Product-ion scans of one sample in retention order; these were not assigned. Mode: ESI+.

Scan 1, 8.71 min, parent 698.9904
over 50%: 698.985 | 20 to 50%: 697.478 226.952 | 5 to 20%: 695.492 362.931 669.472 695.531 668.451 417.226 670.469 696.964 100.891 696.464 631.438

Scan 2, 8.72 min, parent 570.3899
over 50%: 570.392 | 5 to 20%: 226.950 499.379 227.953 568.421 568.433 287.163 118.913 139.113 497.364 262.152 331.152 540.590 313.183

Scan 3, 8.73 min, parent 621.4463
over 50%: 621.448 | 20 to 50%: 619.448 | 5 to 20%: 433.344 164.921 211.092 363.211 281.138 235.102 147.004 212.101 213.115 618.479 133.006 157.105

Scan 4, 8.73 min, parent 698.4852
over 50%: 698.483 | 5 to 20%: 417.229 226.952 696.531 | up to 5%: 695.523 669.460 695.772 311.287 443.359 431.907 696.475 696.968 446.295 430.901

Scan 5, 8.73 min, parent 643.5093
over 50%: 643.506 233.076 | 20 to 50%: 641.490 | 5 to 20%: 234.074 640.481 389.235 387.238 233.121 201.162 333.202 359.218 383.252 640.937 333.166

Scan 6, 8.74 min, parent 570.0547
over 50%: 570.054 | 5 to 20%: 568.394 567.420 226.950 158.962 566.892 565.797 417.714 | up to 5%: 142.017 317.212 364.900 548.925 167.115 423.264

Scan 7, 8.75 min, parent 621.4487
over 50%: 621.446 | 5 to 20%: 619.452 433.339 158.962 164.919 530.361 | up to 5%: 90.979 586.378 303.004 434.340 423.927 599.446 321.244 343.013

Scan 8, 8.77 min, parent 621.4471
over 50%: 621.449 619.459 | 20 to 50%: 164.917 363.224 | 5 to 20%: 311.292 211.095 618.467 364.210 443.364 619.560 336.150 211.135 255.117 504.458

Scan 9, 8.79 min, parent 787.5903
over 50%: 787.588 | 20 to 50%: 785.562 | 5 to 20%: 226.956 784.599 503.296 531.359 504.297 718.505 501.290 228.160 227.958 261.163 431.193 784.982

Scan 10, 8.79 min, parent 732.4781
over 50%: 698.485 698.987 | 20 to 50%: 699.486 | 5 to 20%: 730.526 729.529 226.952 700.494 697.481 699.987 | up to 5%: 698.757 728.556 403.261 698.591 730.827

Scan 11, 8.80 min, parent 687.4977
over 50%: 683.962 685.502 685.438 | 20 to 50%: 687.489 684.472 683.462 401.235 185.134 543.389 164.917 402.242 271.921 173.152 | 5 to 20%: 684.533

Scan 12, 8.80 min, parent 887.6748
over 50%: 887.676 | 5 to 20%: 885.647 226.952 631.409 164.921 851.084 632.424 884.620 525.308 633.441 599.432 106.010 883.592 600.420

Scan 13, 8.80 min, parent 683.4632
over 50%: 683.470 681.516 | 20 to 50%: 401.229 371.239 681.458 403.232 650.459 | 5 to 20%: 164.923 680.991 214.153 429.263 680.509 617.413 403.237

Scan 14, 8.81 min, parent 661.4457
over 50%: 661.450 659.483 | 20 to 50%: 403.242 | 5 to 20%: 658.475 401.233 197.982 402.225 657.531 591.454 517.403 375.223 573.930 425.694 297.193

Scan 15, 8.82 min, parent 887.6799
over 50%: 887.677 | 5 to 20%: 885.617 884.644 617.411 629.408 631.422 630.398 628.367 226.951 885.757 | up to 5%: 345.206 164.920 618.437 883.631

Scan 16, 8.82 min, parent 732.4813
over 50%: 698.485 698.985 699.493 | 5 to 20%: 729.529 730.532 699.992 698.794 700.487 445.269 730.616 698.897 226.947 696.524 699.111

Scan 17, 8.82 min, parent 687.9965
over 50%: 685.513 685.439 686.475 684.463 173.152 | 20 to 50%: 429.280 401.229 683.963 231.195 403.243 115.116 618.416 686.139 185.133

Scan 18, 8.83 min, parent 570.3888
over 50%: 570.390 | 5 to 20%: 226.953 568.456 367.338 158.964 486.352 567.424 313.221 285.161 336.993 554.372 | up to 5%: 338.945 311.260 315.185

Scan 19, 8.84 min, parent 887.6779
over 50%: 887.673 | 20 to 50%: 885.623 | 5 to 20%: 599.432 629.403 632.406 234.082 485.351 884.607 226.950 621.328 616.451 839.492 883.689 633.418

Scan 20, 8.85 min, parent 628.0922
over 50%: 628.097 | 5 to 20%: 625.450 624.474 626.464 625.930 226.956 359.211 337.098 540.045 345.197 329.876 477.368 375.255 626.373

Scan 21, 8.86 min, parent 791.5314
over 50%: 789.557 788.576 787.612 226.950 | 20 to 50%: 787.554 790.021 379.172 789.640 711.938 729.517 772.599 512.399 485.396 505.307

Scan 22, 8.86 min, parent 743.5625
over 50%: 743.560 | 5 to 20%: 485.288 741.529 669.454 251.087 226.948 129.988 265.966 486.298 740.534 205.085 698.979 488.330 197.985

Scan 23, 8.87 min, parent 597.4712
over 50%: 597.471 | 5 to 20%: 343.220 595.456 345.199 594.836 135.011 319.208 217.082 211.099 315.311 272.153 158.966 320.025 133.162

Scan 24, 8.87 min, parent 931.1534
over 50%: 931.156 | 20 to 50%: 928.642 927.683 928.694 226.951 | 5 to 20%: 927.579 265.959 698.475 666.848 859.581 925.084 222.109 928.035 823.499

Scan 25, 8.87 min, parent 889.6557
over 50%: 889.659 887.667 | 20 to 50%: 886.620 886.660 226.950 | 5 to 20%: 885.628 515.284 631.418 265.982 435.238 632.426 641.520 380.257 547.422

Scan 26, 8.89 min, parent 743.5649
over 50%: 743.563 | 5 to 20%: 485.288 741.524 487.320 129.986 265.973 684.517 740.558 158.961 226.955 | up to 5%: 725.155 701.487 499.376 205.090

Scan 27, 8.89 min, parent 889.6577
over 50%: 889.655 | 20 to 50%: 887.662 | 5 to 20%: 886.640 888.082 265.965 630.400 633.448 629.396 885.624 886.688 603.408 364.115 393.221 191.908

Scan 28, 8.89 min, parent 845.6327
over 50%: 843.589 844.095 | 20 to 50%: 845.625 | 5 to 20%: 645.439 842.566 842.582 265.962 842.665 841.594 808.014 843.046 | up to 5%: 671.499 226.957 586.345

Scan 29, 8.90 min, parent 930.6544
over 50%: 930.660 | 20 to 50%: 927.678 927.651 928.703 927.697 928.636 | 5 to 20%: 365.139 894.574 927.161 878.947 377.216 926.672 907.946 293.220

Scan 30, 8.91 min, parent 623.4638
over 50%: 623.465 211.094 | 20 to 50%: 395.365 621.485 620.454 145.098 212.097 | 5 to 20%: 190.237 355.219 163.144 485.362 429.288 207.166 211.063

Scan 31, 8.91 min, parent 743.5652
over 50%: 743.565 | 5 to 20%: 487.321 741.528 485.294 486.297 740.569 740.246 461.280 739.552 489.323 129.989 457.287 | up to 5%: 265.961 739.840

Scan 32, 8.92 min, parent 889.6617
over 50%: 889.654 | 20 to 50%: 887.666 631.421 | 5 to 20%: 886.651 885.645 630.402 362.927 887.804 887.600 631.479 632.410 629.417 753.591 191.099

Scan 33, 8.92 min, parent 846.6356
over 50%: 843.592 844.094 844.598 | 20 to 50%: 846.632 845.104 | 5 to 20%: 646.440 645.445 226.948 158.962 718.528 842.636 842.572 587.354 545.368

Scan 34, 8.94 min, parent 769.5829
over 50%: 769.583 | 20 to 50%: 226.954 362.918 487.312 158.968 767.589 | 5 to 20%: 468.287 766.570 515.309 599.470 486.294 289.151 516.310 547.411

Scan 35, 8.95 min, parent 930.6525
over 50%: 930.652 | 20 to 50%: 927.678 226.950 | 5 to 20%: 928.689 926.793 926.202 892.336 893.424 541.376 928.761 792.406 927.571 255.240 632.870

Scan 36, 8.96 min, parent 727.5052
over 50%: 727.507 | 20 to 50%: 686.439 685.428 698.488 | 5 to 20%: 725.513 262.251 724.576 723.525 265.964 724.858 546.523 725.839 528.500 725.676

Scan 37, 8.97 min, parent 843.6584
over 50%: 843.649 | 20 to 50%: 841.621 841.604 346.163 226.949 585.331 | 5 to 20%: 129.988 571.426 711.412 725.997 520.129 318.166 807.570 728.148

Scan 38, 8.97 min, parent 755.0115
over 50%: 755.011 711.379 751.556 751.519 | 20 to 50%: 265.959 752.557 184.069 744.530 213.127 683.100 713.503 719.950 497.807 262.255

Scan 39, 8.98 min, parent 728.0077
over 50%: 728.011 | 20 to 50%: 726.503 | 5 to 20%: 685.443 725.166 724.591 705.818 725.524 686.435 724.449 706.159 724.842 698.485 705.472 265.957

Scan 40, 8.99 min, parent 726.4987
over 50%: 726.499 723.556 | 20 to 50%: 724.578 685.436 723.508 724.835 691.477 724.408 724.504 | 5 to 20%: 724.026 263.263 655.472 723.873 586.032

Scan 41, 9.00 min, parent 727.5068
over 50%: 727.508 | 5 to 20%: 725.830 685.428 725.168 | up to 5%: 724.830 705.486 725.547 706.151 262.250 724.529 265.962 724.570 723.547 725.493

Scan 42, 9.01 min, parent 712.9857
over 50%: 712.987 | 20 to 50%: 711.003 710.512 709.981 327.180 429.268 | 5 to 20%: 266.965 709.565 646.469 350.768 265.961 415.252 658.958 690.977

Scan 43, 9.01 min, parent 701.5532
over 50%: 699.539 698.491 701.548 | 20 to 50%: 698.993 226.950 158.964 | 5 to 20%: 699.998 417.230 429.281 361.239 499.362 365.128 445.303 698.651

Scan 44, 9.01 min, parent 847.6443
over 50%: 845.628 844.087 | 20 to 50%: 844.592 845.100 847.637 844.639 265.958 843.608 | 5 to 20%: 597.399 589.469 778.597 365.135 255.228 593.376

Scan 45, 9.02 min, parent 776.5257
over 50%: 265.959 776.517 226.954 773.587 773.541 772.569 774.570 773.458 773.068 351.219 | 20 to 50%: 774.063 401.930 706.546 684.557

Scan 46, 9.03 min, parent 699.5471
over 50%: 699.537 226.952 | 5 to 20%: 417.220 311.294 415.211 418.219 697.599 158.970 294.936 361.222 331.147 697.547 188.043 443.278

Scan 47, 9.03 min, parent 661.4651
over 50%: 661.473 659.465 403.241 | 20 to 50%: 184.890 225.080 320.192 549.337 601.438 602.442 185.142 376.239 453.315 125.978 528.809

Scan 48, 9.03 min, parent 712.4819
over 50%: 712.477 | 20 to 50%: 710.501 710.539 | 5 to 20%: 708.564 709.984 709.549 710.971 226.958 365.128 647.461 687.133 653.557 185.148 643.467

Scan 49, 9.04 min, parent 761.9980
over 50%: 727.506 728.007 | 20 to 50%: 728.515 759.552 758.521 | 5 to 20%: 729.003 758.565 726.995 216.921 759.621 265.965 362.920 636.091 599.441

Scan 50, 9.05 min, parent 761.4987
over 50%: 727.504 | 20 to 50%: 728.008 728.512 759.565 | 5 to 20%: 759.525 758.570 226.950 729.002 727.006 757.570 265.956 158.962 756.958 726.545

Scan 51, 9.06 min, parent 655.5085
over 50%: 655.510 | 20 to 50%: 403.240 | 5 to 20%: 653.487 653.456 652.427 652.553 653.932 591.498 586.481 401.205 375.205 578.378 400.214 399.284

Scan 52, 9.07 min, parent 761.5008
over 50%: 727.507 728.009 | 20 to 50%: 728.510 | 5 to 20%: 729.006 757.585 758.574 759.570 226.948 727.420 759.019 365.153 726.994 | up to 5%: 748.649 354.892

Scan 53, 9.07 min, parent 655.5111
over 50%: 655.508 | 5 to 20%: 653.542 652.781 653.504 653.960 652.957 128.058 271.727 512.304 637.427 651.927 | up to 5%: 651.467 403.244 584.848

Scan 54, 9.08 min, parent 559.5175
over 50%: 559.515 | 5 to 20%: 377.227 557.861 233.126 249.168 273.151 410.742 416.290 501.379 517.376 556.457 303.184 556.307 197.074

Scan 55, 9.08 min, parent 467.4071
over 50%: 467.405 | 5 to 20%: 71.906 133.098 441.102 145.110 193.095 289.087 353.100 129.989 465.409 158.965 182.887 324.147 455.068

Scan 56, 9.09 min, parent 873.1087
over 50%: 873.114 | 20 to 50%: 362.926 869.644 | 5 to 20%: 870.635 810.613 559.442 691.949 217.085 673.478 226.951 294.938 597.457 356.234 375.182

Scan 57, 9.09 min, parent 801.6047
over 50%: 801.603 | 20 to 50%: 799.625 | 5 to 20%: 226.949 545.365 728.540 129.994 545.335 503.311 547.381 | up to 5%: 217.088 798.529 798.601 711.534 665.498

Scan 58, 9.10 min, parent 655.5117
over 50%: 655.512 | 5 to 20%: 653.490 653.525 401.225 225.106 399.270 652.457 | up to 5%: 653.957 389.224 207.100 166.122 329.198 206.794 653.090

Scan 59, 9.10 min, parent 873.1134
over 50%: 873.107 | 20 to 50%: 869.647 870.646 870.604 | 5 to 20%: 226.952 362.937 265.966 869.599 430.913 469.929 702.853 371.988 303.112 305.175

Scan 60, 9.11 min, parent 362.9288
over 50%: 158.964 | 20 to 50%: 226.950 243.102 361.217 361.243 198.237 361.338 | 5 to 20%: 345.177 205.136 90.975 273.059 236.131 261.123 327.863

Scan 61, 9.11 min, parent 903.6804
over 50%: 903.669 901.690 226.949 | 20 to 50%: 901.645 872.605 158.965 873.605 900.652 430.921 899.609 616.406 | 5 to 20%: 560.518 559.521 899.656

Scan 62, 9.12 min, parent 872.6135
over 50%: 872.611 | 20 to 50%: 430.913 226.950 | 5 to 20%: 869.643 267.160 158.962 870.640 401.942 362.927 469.930 871.051 559.519 605.907 256.975

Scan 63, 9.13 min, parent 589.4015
over 50%: 589.407 | 5 to 20%: 587.461 586.496 293.209 586.406 291.192 587.426 558.420 585.247 203.073 349.254 587.547 103.070 331.213

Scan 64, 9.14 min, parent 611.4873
over 50%: 611.488 | 20 to 50%: 609.500 | 5 to 20%: 329.211 609.420 590.401 174.020 253.139 407.307 609.126 609.739 283.254 158.970 249.184 331.224

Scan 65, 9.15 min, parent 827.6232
over 50%: 827.623 | 20 to 50%: 825.640 265.967 825.591 825.046 792.519 | 5 to 20%: 216.921 793.039 727.510 560.379 824.693 447.901 823.599 569.337

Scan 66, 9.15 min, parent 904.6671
over 50%: 901.688 901.637 362.925 | 20 to 50%: 904.676 902.694 902.619 873.615 226.954 872.613 873.121 900.612 430.915 903.125 | 5 to 20%: 498.908

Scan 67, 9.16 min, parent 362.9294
over 50%: 158.963 226.951 243.094 361.256 360.207 154.173 125.096 247.093 148.115 79.869 259.138 296.190 332.253 361.146

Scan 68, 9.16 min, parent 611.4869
over 50%: 611.487 | 5 to 20%: 609.492 609.455 608.425 171.121 299.168 158.970 254.263 301.118 209.117 213.113 283.157 492.551 337.106

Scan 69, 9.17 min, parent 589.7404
over 50%: 589.738 | 20 to 50%: 587.457 | 5 to 20%: 222.012 433.766 349.043 570.392 587.309 571.352 587.897 275.165 586.449 501.471 407.191 587.053

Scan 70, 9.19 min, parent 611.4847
over 50%: 611.484 | 20 to 50%: 609.412 | 5 to 20%: 241.069 589.730 109.066 608.913 589.426 350.177 217.091 197.969 255.225 77.018 312.222 608.405

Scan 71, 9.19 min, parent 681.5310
over 50%: 401.232 681.532 | 20 to 50%: 158.968 402.234 679.530 | 5 to 20%: 301.249 337.106 635.416 87.900 344.241 419.225 679.542 549.243 545.396

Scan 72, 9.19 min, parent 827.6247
over 50%: 827.632 | 20 to 50%: 825.590 226.951 825.636 559.385 | 5 to 20%: 824.543 763.660 693.588 741.999 304.982 443.382 823.547 430.954 207.178

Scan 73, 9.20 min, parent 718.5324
over 50%: 718.523 715.559 715.517 | 20 to 50%: 173.158 205.125 371.236 226.954 231.190 716.512 714.514 397.269 362.929 359.255 581.407

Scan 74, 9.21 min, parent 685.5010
over 50%: 401.230 | 20 to 50%: 685.505 402.232 | 5 to 20%: 682.533 403.240 297.275 226.948 187.065 361.230 667.470 683.476 683.576 315.234 429.261

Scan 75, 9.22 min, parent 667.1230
over 50%: 667.126 226.950 665.527 665.481 | 20 to 50%: 158.963 362.929 663.514 664.497 665.578 559.426 | 5 to 20%: 418.475 629.514 664.946 224.877

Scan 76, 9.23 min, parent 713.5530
over 50%: 713.553 | 5 to 20%: 158.966 711.576 711.147 430.269 401.229 709.994 226.955 710.534 403.243 308.879 377.215 687.130 511.355

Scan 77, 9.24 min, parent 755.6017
over 50%: 755.595 | 20 to 50%: 753.595 | 5 to 20%: 226.952 727.486 712.368 532.415 686.947 725.511 751.556 753.997 516.354 605.915 752.498 272.970

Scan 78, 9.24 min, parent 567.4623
over 50%: 567.460 | 20 to 50%: 226.951 158.964 | 5 to 20%: 118.112 565.464 565.300 139.075 283.260 359.873 370.203 367.278 189.048 203.062 254.993

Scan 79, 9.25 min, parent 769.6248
over 50%: 226.951 769.618 | 20 to 50%: 362.929 767.501 430.908 766.583 767.580 | 5 to 20%: 228.951 765.546 718.479 669.454 765.597 744.140 724.825

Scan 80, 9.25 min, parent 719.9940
over 50%: 717.526 716.527 | 20 to 50%: 226.954 716.813 397.271 129.989 687.495 649.006 362.930 717.613 698.136 677.489 689.917 699.097

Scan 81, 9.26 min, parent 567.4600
over 50%: 567.460 | 20 to 50%: 158.965 226.949 | 5 to 20%: 329.248 499.377 562.512 327.224 369.217 564.464 302.220 304.207 424.285 499.113 356.276

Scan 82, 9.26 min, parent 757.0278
over 50%: 757.030 755.523 | 20 to 50%: 754.582 728.015 226.949 | 5 to 20%: 365.142 430.912 753.508 362.932 727.511 754.524 521.493 755.017 753.574

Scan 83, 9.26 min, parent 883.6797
over 50%: 883.682 | 20 to 50%: 226.953 880.641 | 5 to 20%: 881.646 711.610 402.263 866.247 633.397 829.583 880.291 266.021 631.422 222.967 415.222

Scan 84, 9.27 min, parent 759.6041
over 50%: 756.529 757.032 757.578 757.551 | 20 to 50%: 758.033 755.599 756.019 727.510 | 5 to 20%: 755.518 728.005 728.514 226.954 689.517 255.152

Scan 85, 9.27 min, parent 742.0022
over 50%: 742.012 226.952 265.959 | 20 to 50%: 739.512 197.969 485.282 739.552 129.986 738.991 469.931 707.679 723.595 740.019 725.013

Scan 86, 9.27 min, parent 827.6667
over 50%: 158.961 545.365 545.323 543.322 147.183 226.957 759.580 825.625 313.095 529.399 825.141 373.170 772.036 705.464

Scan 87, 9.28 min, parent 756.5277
over 50%: 756.526 | 5 to 20%: 753.580 362.923 728.001 753.541 265.954 754.590 | up to 5%: 754.506 753.028 226.951 727.526 365.140 637.205 737.644

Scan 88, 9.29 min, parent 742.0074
over 50%: 742.004 226.952 | 20 to 50%: 739.513 469.930 362.931 401.933 265.957 739.587 430.911 738.569 485.293 740.497 | 5 to 20%: 129.984 739.037

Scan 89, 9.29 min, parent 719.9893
over 50%: 719.991 | 20 to 50%: 226.957 397.273 717.517 718.003 717.024 716.553 398.281 717.567 | 5 to 20%: 586.406 185.136 405.347 401.983 717.428

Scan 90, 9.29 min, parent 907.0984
over 50%: 873.117 903.667 904.686 872.609 430.913 226.951 | 20 to 50%: 873.615 469.927 362.921 401.935 904.160 902.711 874.142 | 5 to 20%: 904.524

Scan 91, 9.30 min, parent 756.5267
over 50%: 756.527 | 5 to 20%: 753.490 | up to 5%: 226.955 753.578 754.588 158.966 719.978 754.579 754.278 333.947 711.371 738.832 353.174 189.121

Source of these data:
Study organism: Homo sapiens
Mass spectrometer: maXis
Preparation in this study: Swabs of laptop surface extracted and analysed by LC-MS/MS on a Bruker maXis instrument.
Study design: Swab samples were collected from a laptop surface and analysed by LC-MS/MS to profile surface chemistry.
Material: laptop surface swab
Setting: laptop surface
Data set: laptop v3
